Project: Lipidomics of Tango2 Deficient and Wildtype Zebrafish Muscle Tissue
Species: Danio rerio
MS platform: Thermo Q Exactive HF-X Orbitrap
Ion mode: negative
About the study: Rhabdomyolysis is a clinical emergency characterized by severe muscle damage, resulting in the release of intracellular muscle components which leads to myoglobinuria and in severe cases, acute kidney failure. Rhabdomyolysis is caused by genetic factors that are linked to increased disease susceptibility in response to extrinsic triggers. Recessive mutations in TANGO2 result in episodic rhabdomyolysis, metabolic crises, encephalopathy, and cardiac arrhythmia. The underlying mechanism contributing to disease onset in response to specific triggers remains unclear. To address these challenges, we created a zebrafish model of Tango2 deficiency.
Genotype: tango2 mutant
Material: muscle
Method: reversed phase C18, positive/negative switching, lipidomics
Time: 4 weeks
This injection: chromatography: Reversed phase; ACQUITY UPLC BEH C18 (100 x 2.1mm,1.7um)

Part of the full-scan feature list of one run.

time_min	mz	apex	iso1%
12.10	1661.3277	8.1e5	-
12.10	1323.8549	7.7e5	118
12.10	1878.4150	6.8e5	-
12.10	1738.3435	6.0e5	-
12.10	223.0284	3.8e5	-
12.10	851.1069	3.4e5	-
12.12	689.6839	3.0e6	48
12.12	840.6158	2.5e6	63
12.12	1011.8757	2.2e6	69
12.12	654.5624	9.0e5	-
12.12	1663.3415	8.2e5	-
12.12	1699.3320	4.4e5	-
12.12	247.0001	2.6e5	-
12.12	216.9895	2.6e5	-
12.14	883.6911	3.0e6	67
12.14	938.6881	2.6e6	63
12.14	1644.3428	2.5e6	96
12.14	823.6739	2.4e6	-
12.14	1030.7320	1.7e6	77
12.14	642.5625	1.3e6	-
12.14	622.5794	1.3e6	40
12.14	702.5172	5.7e5	-
12.14	1687.3303	5.3e5	-
12.14	888.0659	5.3e5	-
12.16	719.6948	2.7e6	57
12.16	836.6279	2.1e6	50
12.16	1618.3255	1.9e6	118
12.16	810.6059	1.8e6	-
12.16	493.5002	1.2e6	-
12.16	1018.5982	7.5e5	-
12.16	847.5693	6.6e5	-
12.16	862.5641	5.8e5	-
12.16	952.6804	5.7e5	-
12.16	1636.3154	4.0e5	-
12.16	817.8046	4.0e5	-
12.16	744.5214	4.0e5	-
12.16	521.0225	3.9e5	-
12.16	731.6958	3.9e5	-
12.16	320.9968	3.8e5	-
12.16	436.0279	3.6e5	-
12.16	540.0377	3.3e5	-
12.16	699.5005	2.9e5	-
12.16	248.9959	2.7e5	-
12.16	315.0071	2.3e5	-
12.18	899.6497	2.6e6	-
12.18	364.3596	2.2e6	25
12.18	655.5651	1.7e6	49
12.18	680.6219	1.4e6	53
12.18	842.6749	1.4e6	-
12.18	680.5800	8.9e5	-
12.18	879.5928	8.4e5	-
12.18	945.6407	8.2e5	-
12.18	494.5035	7.2e5	-
12.18	729.6186	7.1e5	-
12.18	681.5813	7.0e5	-
12.18	830.5987	4.9e5	-
12.18	737.4952	4.6e5	-
12.18	849.7959	4.0e5	-
12.18	833.7996	3.9e5	-
12.18	775.5378	3.3e5	-
12.20	775.7570	2.1e6	64
12.20	717.4351	2.1e6	49
12.20	1310.1270	8.3e5	99
12.20	717.7149	8.2e5	46
12.20	746.6147	6.6e5	-
12.20	768.5955	6.2e5	-
12.20	840.5767	5.4e5	-
12.20	687.4952	5.2e5	-
12.20	800.5478	4.6e5	-
12.20	1559.2549	4.6e5	-
12.20	1193.8323	3.4e5	-
12.22	909.7098	9.7e5	-
12.22	937.6761	9.5e5	-
12.22	806.6115	7.4e5	67
12.22	814.5646	4.4e5	-
12.22	531.7996	3.9e5	-
12.22	813.0733	3.5e5	-
12.22	758.5384	3.0e5	-
12.25	746.5730	1.9e6	42
12.25	1145.8100	1.2e6	63
12.25	751.6125	9.5e5	-
12.25	805.5850	9.1e5	-
12.25	949.5992	7.1e5	-
12.25	964.7018	6.8e5	76
12.25	655.6102	6.3e5	-
12.25	940.6927	4.6e5	-
12.25	968.6561	3.4e5	-
12.25	753.5468	3.2e5	-
12.25	768.5576	2.4e5	-
12.27	835.6767	1.1e6	-
12.27	507.5159	7.8e5	-
12.27	817.7689	4.7e5	-
12.27	748.5027	4.2e5	-
12.27	794.5545	3.7e5	-
12.27	903.8419	2.7e5	-
12.29	900.6735	3.0e6	63
12.29	838.6816	1.7e6	67
12.29	870.7113	1.4e6	-
12.29	817.6844	1.4e6	-
12.29	877.7068	1.4e6	62
